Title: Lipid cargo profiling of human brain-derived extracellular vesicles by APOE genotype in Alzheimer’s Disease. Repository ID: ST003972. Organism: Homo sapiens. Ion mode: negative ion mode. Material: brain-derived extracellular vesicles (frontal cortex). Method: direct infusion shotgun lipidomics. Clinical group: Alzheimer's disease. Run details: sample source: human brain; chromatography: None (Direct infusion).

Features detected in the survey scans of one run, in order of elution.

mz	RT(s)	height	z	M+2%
557.321	126	5.7e4	-	-
819.536	126	5.2e4	-	-
752.535	127	5.5e4	-	-
832.514	127	6.4e4	-	-
875.613	127	6.1e4	-	-
914.542	127	5.7e4	-	-
755.559	127	4.9e4	-	-
805.521	127	4.8e4	-	-
807.552	128	6.4e4	-	-
754.554	128	5.6e4	-	-
855.506	128	5.5e4	-	-
745.523	128	5.5e4	-	-
843.521	128	5.1e4	-	-
631.509	128	6.4e4	-	-
975.923	128	6.4e4	-	-
908.927	128	6.3e4	-	-
724.529	128	5.7e4	-	-
558.314	128	5.0e4	-	-
817.505	129	6.7e4	-	-
768.958	129	6.4e4	-	-
601.461	129	6.0e4	-	-
763.570	129	6.9e4	-	-
625.945	129	5.7e4	-	-
943.805	129	5.2e4	-	-
793.559	130	6.4e4	-	-
856.499	130	5.9e4	-	-
841.538	130	4.6e4	-	-
896.493	130	5.6e4	-	-
594.342	132	6.0e4	-	-
810.494	132	5.1e4	-	-
562.315	132	5.0e4	-	-
754.499	134	6.9e4	-	-
581.435	134	6.9e4	-	-
724.529	134	6.0e4	-	-
876.937	134	6.0e4	-	-
830.593	135	6.2e4	-	-
845.537	136	5.7e4	-	-
880.611	136	6.6e4	-	-
820.934	137	6.7e4	-	-
808.933	137	6.6e4	-	-
986.938	137	6.4e4	-	-
838.525	137	5.6e4	-	-
787.856	138	6.3e4	-	-
896.492	138	5.8e4	-	-
585.435	138	6.7e4	-	-
580.363	138	6.6e4	-	-
658.573	138	6.3e4	-	-
833.631	138	6.3e4	-	-
918.544	138	6.2e4	-	-
752.535	138	5.9e4	-	-
602.530	138	5.9e4	-	-
805.522	138	5.6e4	-	-
971.945	138	5.4e4	-	-
842.627	139	5.8e4	-	-
954.929	139	5.4e4	-	-
641.351	139	4.9e4	-	-
788.583	140	6.1e4	-	-
866.660	140	5.4e4	-	-
720.941	141	6.3e4	-	-
854.521	142	6.6e4	-	-
854.936	143	6.1e4	-	-
779.544	143	6.0e4	-	-
799.552	143	4.9e4	-	-
709.442	143	6.8e4	-	-
827.494	143	6.7e4	-	-
785.512	143	5.7e4	-	-
780.590	143	5.3e4	-	-
652.480	144	6.8e4	-	-
893.538	144	6.5e4	-	-
828.538	144	5.8e4	-	-
793.505	144	5.7e4	-	-
554.954	144	5.4e4	-	-
641.351	144	4.9e4	-	-
594.342	144	5.8e4	-	-
886.943	144	4.8e4	-	-
793.559	145	6.8e4	-	-
851.660	146	6.6e4	-	-
788.583	146	5.9e4	-	-
868.535	147	6.5e4	-	-
763.510	147	6.1e4	-	-
954.844	148	6.8e4	-	-
773.554	148	6.7e4	-	-
661.548	148	6.0e4	-	-
600.533	148	4.9e4	-	-
830.554	149	6.6e4	-	-
902.936	149	6.5e4	-	-
851.639	149	6.2e4	-	-
811.570	149	5.5e4	-	-
954.929	149	6.5e4	-	-
912.570	149	6.2e4	-	-
823.628	150	6.5e4	-	-
587.319	150	6.6e4	-	-
772.536	150	6.6e4	-	-
793.439	150	5.8e4	-	-
754.553	150	5.7e4	-	-
872.567	150	5.6e4	-	-
799.552	151	6.7e4	-	-
687.545	151	6.7e4	-	-
752.536	151	6.3e4	-	-
787.856	151	6.2e4	-	-
870.553	151	5.7e4	-	-
830.519	151	6.8e4	-	-
660.449	151	6.6e4	-	-
601.461	151	6.5e4	-	-
622.373	151	5.8e4	-	-
558.314	153	6.1e4	-	-
971.945	154	6.3e4	-	-
870.515	155	6.3e4	-	-
856.499	155	6.3e4	-	-
782.567	155	5.7e4	-	-
594.342	155	6.6e4	-	-
819.537	156	6.4e4	-	-
793.559	156	5.8e4	-	-
984.828	156	4.6e4	-	-
700.485	157	6.2e4	-	-
709.442	157	5.6e4	-	-
580.364	159	6.9e4	-	-
745.523	159	6.2e4	-	-
601.461	159	6.1e4	-	-
776.944	159	6.1e4	-	-
832.645	159	5.7e4	-	-
833.631	159	5.4e4	-	-
919.677	159	5.3e4	-	-
845.537	159	6.4e4	-	-
630.208	159	6.3e4	-	-
641.949	159	6.2e4	-	-
556.305	160	6.0e4	-	-
681.579	160	6.6e4	-	-
974.791	160	6.4e4	-	-
752.535	160	5.9e4	-	-
783.537	160	5.8e4	-	-
810.494	160	5.7e4	-	-
693.446	161	6.6e4	-	-
899.531	162	6.7e4	-	-
681.525	162	6.0e4	-	-
690.946	162	6.0e4	-	-
868.535	162	5.7e4	-	-
768.958	162	6.3e4	-	-
753.506	162	4.9e4	-	-
602.530	163	6.7e4	-	-
687.546	163	6.2e4	-	-
845.631	163	5.2e4	-	-
870.551	163	5.8e4	-	-
876.938	165	5.6e4	-	-
622.373	165	5.2e4	-	-
736.488	166	6.6e4	-	-
856.500	166	6.1e4	-	-
812.581	166	4.7e4	-	-
871.536	166	3.9e4	-	-
843.521	167	4.3e4	-	-
743.443	167	5.4e4	-	-
773.554	167	4.9e4	-	-
918.545	167	4.9e4	-	-
631.509	167	4.5e4	-	-
794.568	169	6.0e4	-	-
727.474	170	6.0e4	-	-
795.598	170	5.7e4	-	-
845.537	170	5.5e4	-	-
643.449	170	6.6e4	-	-
641.351	170	6.4e4	-	-
558.314	170	5.8e4	-	-
971.945	170	5.0e4	-	-
856.536	171	6.7e4	-	-
714.302	171	5.5e4	-	-
986.938	171	5.5e4	-	-
930.637	171	4.1e4	-	-
807.552	172	6.9e4	-	-
763.570	172	6.4e4	-	-
783.537	172	6.1e4	-	-
845.631	172	5.3e4	-	-
854.521	172	5.0e4	-	-
690.946	172	4.8e4	-	-
935.671	172	4.6e4	-	-
631.508	173	3.9e4	-	-
949.531	174	6.7e4	-	-
580.964	174	6.6e4	-	-
797.535	174	6.3e4	-	-
562.315	174	5.9e4	-	-
587.319	174	5.9e4	-	-
776.525	174	5.8e4	-	-
752.534	174	5.5e4	-	-
899.531	174	5.2e4	-	-
754.577	174	4.7e4	-	-
871.951	175	6.1e4	-	-
822.634	175	5.8e4	-	-
714.508	175	5.5e4	-	-
631.545	175	5.5e4	-	-
811.569	175	5.4e4	-	-
974.791	176	6.9e4	-	-
729.564	176	6.5e4	-	-
954.929	176	6.5e4	-	-
726.482	176	6.0e4	-	-
873.680	176	5.7e4	-	-
724.530	176	5.5e4	-	-
943.804	176	6.8e4	-	-
728.523	176	6.7e4	-	-
832.515	176	6.7e4	-	-
562.588	176	6.5e4	-	-
709.442	176	6.2e4	-	-
870.552	176	5.8e4	-	-
886.943	176	4.8e4	-	-
830.519	177	4.8e4	-	-
754.553	177	4.2e4	-	-
819.537	177	3.4e4	-	-
660.955	177	2.9e4	-	-
899.532	178	5.7e4	-	-
918.544	178	5.4e4	-	-
763.527	178	4.6e4	-	-
590.953	179	5.0e4	-	-
797.534	180	5.9e4	-	-
690.946	180	5.8e4	-	-
845.538	180	5.5e4	-	-
854.522	180	5.5e4	-	-
700.485	180	5.4e4	-	-
622.373	180	5.0e4	-	-
971.945	180	5.0e4	-	-
823.566	180	6.5e4	-	-
779.521	180	6.1e4	-	-
634.337	180	5.9e4	-	-
660.450	180	5.6e4	-	-
587.319	180	5.6e4	-	-
870.516	180	5.5e4	-	-
659.539	180	4.7e4	-	-
976.931	182	3.8e4	-	-
949.531	183	6.5e4	-	-
763.512	183	5.1e4	-	-
805.504	183	4.9e4	-	-
838.525	183	4.8e4	-	-
715.569	183	5.2e4	-	-
627.532	185	2.5e4	-	-
984.828	186	5.4e4	-	-
580.364	187	6.8e4	-	-
581.435	187	6.7e4	-	-
756.519	187	6.7e4	-	-
835.647	187	6.6e4	-	-
681.579	187	6.6e4	-	-
727.474	187	6.5e4	-	-
779.521	187	6.5e4	-	-
793.504	187	6.3e4	-	-
832.515	187	6.3e4	-	-
949.567	187	6.2e4	-	-
562.315	187	5.9e4	-	-
795.598	187	5.7e4	-	-
876.432	187	5.4e4	2	-
753.506	187	5.2e4	-	-
745.523	187	5.0e4	-	-
634.337	187	4.7e4	-	-
832.645	187	4.7e4	-	-
580.964	187	6.7e4	-	-
781.538	187	6.6e4	-	-
593.452	187	6.6e4	-	-
875.678	187	6.4e4	-	-
631.545	187	6.2e4	-	-
590.952	187	6.0e4	-	-
691.946	187	5.7e4	-	-
594.342	187	5.5e4	-	-
975.837	187	5.4e4	-	-
554.954	187	5.4e4	-	-
588.957	187	5.4e4	-	-
737.511	187	5.2e4	-	-
819.536	188	6.1e4	-	-
558.956	188	5.9e4	-	-
799.552	188	5.3e4	-	-
769.519	189	6.7e4	-	-
781.521	189	6.2e4	-	-
971.945	189	6.1e4	-	-
592.363	189	5.8e4	-	-
828.577	189	5.7e4	-	-
826.436	189	5.6e4	-	-
916.522	189	5.2e4	-	-
863.613	189	5.1e4	-	-
709.442	189	4.9e4	-	-
754.517	189	4.8e4	-	-
850.667	190	5.7e4	-	-
986.938	190	5.5e4	-	-
827.493	190	4.3e4	-	-
729.564	190	6.3e4	-	-
828.539	192	2.8e4	-	-
660.449	192	6.0e4	-	-
743.443	192	5.6e4	-	-
578.276	192	4.9e4	-	-
601.461	192	4.7e4	-	-
570.466	192	4.7e4	-	-
888.852	192	4.3e4	-	-
976.931	192	3.8e4	-	-
584.952	192	3.6e4	-	-
597.430	192	3.5e4	-	-
868.536	193	3.0e4	-	-
854.503	194	5.2e4	-	-
617.948	194	4.6e4	-	-
619.918	196	3.8e4	-	-
739.005	197	6.4e4	-	-
736.989	197	5.5e4	-	-
682.508	197	5.4e4	-	-
810.566	197	5.4e4	-	-
871.951	197	4.8e4	-	-
791.940	197	4.0e4	-	-
834.951	197	3.8e4	-	-
841.936	197	3.2e4	-	-
804.540	197	6.6e4	-	-
795.598	197	5.7e4	-	-
763.527	197	4.5e4	-	-
915.645	197	3.8e4	-	-
793.439	197	3.6e4	-	-
580.364	197	3.5e4	-	-
676.384	197	3.3e4	-	-
688.950	197	3.2e4	-	-
854.522	198	5.1e4	-	-
779.521	198	5.0e4	-	-
875.678	198	4.8e4	-	-
608.953	198	4.3e4	-	-
943.805	199	6.0e4	-	-
827.563	199	2.9e4	-	-
765.553	199	6.7e4	-	-
660.554	199	6.6e4	-	-
889.576	199	6.2e4	-	-
856.535	199	5.9e4	-	-
858.624	199	5.9e4	-	-
729.564	199	5.8e4	-	-
900.527	199	5.7e4	-	-
832.514	199	5.4e4	-	-
845.537	199	5.0e4	-	-
868.609	199	4.9e4	-	-
559.287	199	4.8e4	-	-
753.506	199	4.7e4	-	-
823.566	199	4.6e4	-	-
736.488	199	4.6e4	-	-
594.342	199	4.1e4	-	-
820.952	199	4.0e4	-	-
627.560	199	3.9e4	-	-
974.790	200	5.2e4	-	-
777.565	200	5.8e4	-	-
726.481	200	5.6e4	-	-
902.606	200	5.4e4	-	-
918.544	200	5.4e4	-	-
723.518	200	4.9e4	-	-
710.973	200	4.7e4	-	-
763.511	200	4.7e4	-	-
870.624	200	4.4e4	-	-
832.645	200	4.1e4	-	-
838.524	200	4.1e4	-	-
741.472	200	3.8e4	-	-
714.505	200	3.8e4	-	-
700.603	200	3.8e4	-	-
681.524	200	3.7e4	-	-
710.448	205	6.8e4	-	-
643.448	205	6.5e4	-	-
728.524	205	5.9e4	-	-
591.952	205	5.8e4	-	-
909.932	205	5.8e4	-	-
915.644	205	5.4e4	-	-
876.432	205	5.2e4	-	-
843.436	205	5.2e4	-	-
691.946	205	5.1e4	-	-
834.951	205	4.8e4	-	-
588.957	205	4.6e4	-	-
597.430	205	4.6e4	-	-
667.945	205	4.5e4	-	-
763.570	205	4.4e4	-	-
710.973	205	4.3e4	-	-
790.940	205	4.1e4	-	-
760.443	205	4.1e4	-	-
939.837	205	3.9e4	-	-
893.432	205	3.6e4	-	-
631.545	206	4.7e4	-	-
577.456	206	2.7e4	-	-
918.664	207	6.4e4	-	-
850.667	207	5.7e4	-	-
729.564	207	5.4e4	-	-
818.582	207	5.4e4	-	-
835.647	207	4.9e4	-	-
856.536	207	4.8e4	-	-
934.540	207	4.8e4	-	-
819.553	207	4.4e4	-	-
889.575	207	4.4e4	-	-
641.949	207	4.4e4	-	-
976.931	207	3.9e4	-	-
739.005	207	5.6e4	-	-
558.956	207	5.4e4	-	-
694.476	207	4.8e4	-	-
596.358	207	4.4e4	-	-
682.508	207	4.3e4	-	-
799.552	207	4.2e4	-	-
737.512	207	4.2e4	-	-
556.305	207	3.8e4	-	-
807.552	207	3.5e4	-	-
758.936	208	5.3e4	-	-
820.951	209	3.4e4	-	-
941.925	209	3.4e4	-	-
826.881	209	3.1e4	-	-
832.645	209	2.8e4	-	-
581.435	210	5.7e4	-	-
943.805	210	5.2e4	-	-
845.611	210	5.1e4	-	-
620.946	210	4.7e4	-	-
736.989	210	4.6e4	-	-
888.852	210	4.5e4	-	-
832.515	210	4.4e4	-	-
562.315	210	4.4e4	-	-
777.565	210	4.3e4	-	-
